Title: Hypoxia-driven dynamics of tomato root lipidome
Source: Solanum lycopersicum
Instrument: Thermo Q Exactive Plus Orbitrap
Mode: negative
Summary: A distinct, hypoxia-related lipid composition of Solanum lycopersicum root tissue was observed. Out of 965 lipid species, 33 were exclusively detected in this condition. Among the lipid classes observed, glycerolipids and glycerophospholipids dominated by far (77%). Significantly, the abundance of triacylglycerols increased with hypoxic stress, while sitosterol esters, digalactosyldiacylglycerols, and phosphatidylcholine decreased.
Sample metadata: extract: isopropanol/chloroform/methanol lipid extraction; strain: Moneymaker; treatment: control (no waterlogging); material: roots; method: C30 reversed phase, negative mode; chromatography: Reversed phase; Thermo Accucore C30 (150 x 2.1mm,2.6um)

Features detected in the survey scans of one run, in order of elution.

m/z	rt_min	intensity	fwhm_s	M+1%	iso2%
114.9884	11.95	6.5e4	14	-	-
762.5302	11.95	6.2e4	7	48	38
789.5482	11.96	4.2e5	11	33	7
859.5338	11.96	3.5e5	10	51	16
113.9875	11.96	3.0e5	13	-	-
767.5314	11.96	2.4e5	6	43	16
142.9277	11.96	1.1e5	8	-	-
118.9228	11.96	6.8e4	15	-	-
112.9804	11.97	9.4e4	9	-	-
103.0386	11.97	9.1e4	20	-	-
112.9874	11.97	6.5e4	15	-	-
131.9143	11.97	6.3e4	23	-	-
113.0229	12.00	1.1e5	8	-	-
134.8933	12.01	1.2e5	10	-	-
212.9102	12.01	9.3e4	20	-	-
955.2322	12.04	9.4e4	5	50	-
313.0783	12.04	7.7e4	5	20	24
146.9225	12.06	9.4e4	4	-	-
951.2342	12.06	4.5e5	6	79	73
239.0592	12.06	5.9e4	6	-	-
100.9322	12.07	4.4e5	3	-	-
146.9225	12.09	9.1e4	2	-	-
146.9224	12.12	9.7e4	3	-	-
134.8933	12.14	2.4e5	10	-	-
845.4275	12.14	1.8e5	16	52	-
136.8903	12.14	7.6e4	9	-	-
134.8935	12.16	2.3e5	4	-	-
561.5228	12.17	8.3e4	13	30	-
838.4337	12.17	6.0e4	13	58	27
829.5658	12.20	2.1e5	7	31	8
852.5749	12.20	6.6e4	14	44	-
701.4956	12.23	2.9e5	15	31	5
831.5302	12.23	1.1e5	7	50	19
146.9224	12.23	9.4e4	10	-	-
760.5569	12.23	9.0e4	7	37	-
708.4900	12.23	6.8e4	4	30	-
100.9321	12.24	4.2e5	2	-	-
767.5301	12.24	6.2e4	9	62	-
742.5024	12.29	4.6e5	9	41	12
598.5053	12.29	3.1e5	7	41	9
666.4927	12.31	7.2e4	6	41	-
112.9802	12.31	6.1e4	5	-	-
595.4214	12.32	2.0e5	15	48	8
113.0229	12.32	9.5e4	8	-	-
146.9222	12.32	8.5e4	3	-	-
405.3373	12.33	4.9e5	11	25	4
116.9195	12.33	3.0e5	4	-	-
112.9447	12.35	7.2e4	6	-	-
753.5416	12.36	4.3e5	10	45	11
113.0230	12.37	1.1e5	5	-	-
596.4895	12.38	2.0e5	14	43	-
664.4771	12.38	1.7e5	7	40	-
710.4664	12.38	1.1e5	7	60	-
112.9799	12.39	8.9e4	5	-	-
756.5185	12.40	1.0e5	9	49	16
112.9452	12.40	8.5e4	7	-	-
835.5583	12.43	1.0e5	7	42	23
112.9805	12.43	8.7e4	7	-	-
771.5182	12.43	7.0e4	15	-	-
146.9223	12.43	1.1e5	10	-	-
112.9803	12.45	1.0e5	9	-	-
113.0228	12.46	1.3e5	4	-	-
231.9313	12.47	1.8e5	34	-	-
707.4869	12.49	1.9e5	6	-	-
116.9194	12.50	3.9e5	5	-	-
756.5628	12.50	7.7e4	7	55	13
973.6103	12.52	2.5e5	9	52	18
113.9875	12.54	3.6e5	5	-	-
859.5339	12.54	2.7e5	8	49	18
142.9277	12.54	1.4e5	18	-	-
112.9462	12.56	9.1e4	3	-	-
776.5448	12.58	1.7e5	11	41	14
113.0228	12.58	1.6e5	5	-	-
219.8781	12.58	1.2e5	33	-	-
138.0184	12.58	1.1e5	35	8	-
158.9897	12.58	9.2e4	10	-	-
218.8773	12.58	7.4e4	36	-	-
112.9799	12.59	1.5e5	9	-	-
113.9248	12.61	2.0e5	15	-	-
121.0281	12.61	1.5e5	46	-	-
798.5283	12.61	1.2e5	8	57	-
212.9102	12.62	4.0e5	15	-	-
226.9780	12.62	2.8e5	15	5	-
117.9177	12.62	1.4e5	19	-	-
145.9300	12.62	1.3e5	21	-	-
220.8769	12.62	1.3e5	36	-	-
216.8790	12.63	1.0e5	35	-	-
149.9357	12.64	3.4e5	84	-	-
156.9799	12.64	3.3e5	18	5	8
113.9248	12.64	2.2e5	3	-	-
142.9278	12.64	1.9e5	12	-	-
683.4657	12.64	1.8e5	16	45	-
114.9326	12.64	1.5e5	21	-	-
786.5736	12.64	1.1e5	7	47	-
221.8782	12.64	7.4e4	34	-	-
224.8797	12.64	7.1e4	40	-	-
873.5498	12.64	6.5e4	8	-	-
222.8776	12.65	1.6e5	65	-	-
781.5473	12.65	6.8e4	6	58	-
764.5232	12.66	1.7e5	12	46	14
113.0228	12.66	1.7e5	2	-	-
200.8581	12.66	6.8e4	13	-	-
101.9323	12.68	1.3e5	19	-	-
112.9460	12.68	1.2e5	4	-	-
160.9173	12.68	7.9e4	20	-	-
772.5135	12.70	4.7e5	10	45	12
145.9224	12.70	4.2e5	26	10	-
117.9272	12.70	2.8e5	20	9	-
258.9007	12.70	1.7e5	12	-	-
739.5405	12.70	1.3e5	9	-	-
136.8903	12.70	5.9e4	19	-	-
113.0234	12.70	1.7e5	2	-	-
118.9255	12.70	7.4e4	5	-	-
134.8934	12.71	2.1e5	17	-	-
113.9248	12.71	2.0e5	7	-	-
133.9223	12.72	1.8e5	23	-	-
112.9808	12.72	1.4e5	9	-	-
100.9245	12.72	1.2e5	20	-	-
116.9195	12.73	5.0e5	14	8	28
117.9349	12.73	3.2e5	22	-	-
793.5142	12.73	2.8e5	7	47	15
159.9777	12.73	1.9e5	21	-	-
160.9727	12.73	1.8e5	20	-	-
112.9802	12.73	1.4e5	17	-	-
112.9448	12.73	1.4e5	4	-	-
103.0386	12.73	1.0e5	64	-	-
131.9143	12.73	1.0e5	19	-	-
130.9277	12.73	9.3e4	18	-	-
173.9253	12.73	6.4e4	21	-	-
189.9203	12.74	3.5e5	21	-	-
784.5135	12.74	2.4e5	9	45	-
145.0494	12.74	2.0e5	51	-	-
131.0337	12.77	9.9e4	185	-	-
248.9602	12.78	8.8e4	2	-	-
764.5455	12.80	1.4e5	13	-	-
113.0233	12.91	6.8e4	6	-	-
765.5494	12.93	6.8e4	12	-	-
742.5375	12.95	6.0e4	6	-	-
756.5180	12.99	8.3e4	14	47	14
733.5030	13.01	6.3e4	6	55	-
113.9875	13.06	1.6e5	2	-	-
891.5447	13.06	1.1e5	4	51	12
767.5311	13.06	9.7e4	7	46	13
688.4920	13.07	2.9e5	9	36	-
112.9458	13.09	5.8e4	3	-	-
797.5420	13.12	1.2e5	11	-	-
112.9808	13.13	8.7e4	7	-	-
113.9875	13.15	2.7e5	6	-	-
112.9801	13.15	7.8e4	11	-	-
100.9321	13.15	2.9e5	2	-	-
145.0494	13.16	1.9e5	18	-	-
145.9224	13.16	1.2e5	6	11	-
146.9223	13.16	1.1e5	40	-	-
830.5826	13.17	4.0e5	10	-	-
112.9448	13.18	8.8e4	7	-	-
149.9357	13.20	2.7e5	33	-	-
790.5609	13.20	1.7e5	10	48	-
112.9808	13.20	1.0e5	5	-	-
831.5853	13.20	8.8e4	9	21	-
100.9321	13.21	3.4e5	5	-	-
112.9460	13.22	8.6e4	6	-	-
592.5286	13.23	1.9e5	8	35	9
642.5199	13.23	1.7e5	11	-	-
397.3686	13.23	1.6e5	11	33	-
121.0281	13.23	1.3e5	25	-	-
565.5097	13.23	1.1e5	6	39	35
717.4714	13.24	2.3e5	16	46	12
987.6259	13.24	1.8e5	8	49	17
113.0228	13.24	1.3e5	5	-	-
146.9225	13.24	1.0e5	12	-	-
600.5209	13.24	9.7e4	10	40	-
529.5306	13.24	8.4e4	10	46	-
112.9874	13.24	7.8e4	18	-	-
727.5118	13.24	7.8e4	13	33	-
113.9875	13.26	3.3e5	5	-	-
117.9177	13.27	8.2e4	28	-	-
672.4693	13.28	5.3e5	15	23	-
112.9800	13.29	1.2e5	10	-	-
118.9228	13.29	6.9e4	15	-	-
117.9349	13.30	1.8e5	22	-	-
112.9804	13.30	1.2e5	8	-	-
112.9445	13.30	1.1e5	6	-	-
114.9326	13.30	7.8e4	23	-	-
100.9321	13.31	5.1e5	9	-	-
121.0281	13.31	1.3e5	29	-	-
786.5733	13.31	7.4e4	7	63	20
812.5447	13.31	7.1e4	11	59	-
113.9875	13.31	3.5e5	8	-	-
116.9194	13.31	2.6e5	17	-	-
145.9224	13.31	2.1e5	29	9	-
226.9780	13.31	1.4e5	8	-	-
112.9883	13.31	1.3e5	19	-	-
113.9248	13.31	1.2e5	29	-	-
131.9143	13.31	6.2e4	22	-	-
130.9277	13.31	6.0e4	12	-	-
697.4816	13.31	6.0e4	15	46	-
112.9806	13.33	1.1e5	7	-	-
113.0231	13.33	1.3e5	5	-	-
212.9102	13.34	1.6e5	12	-	-
580.4946	13.35	8.9e4	7	37	-
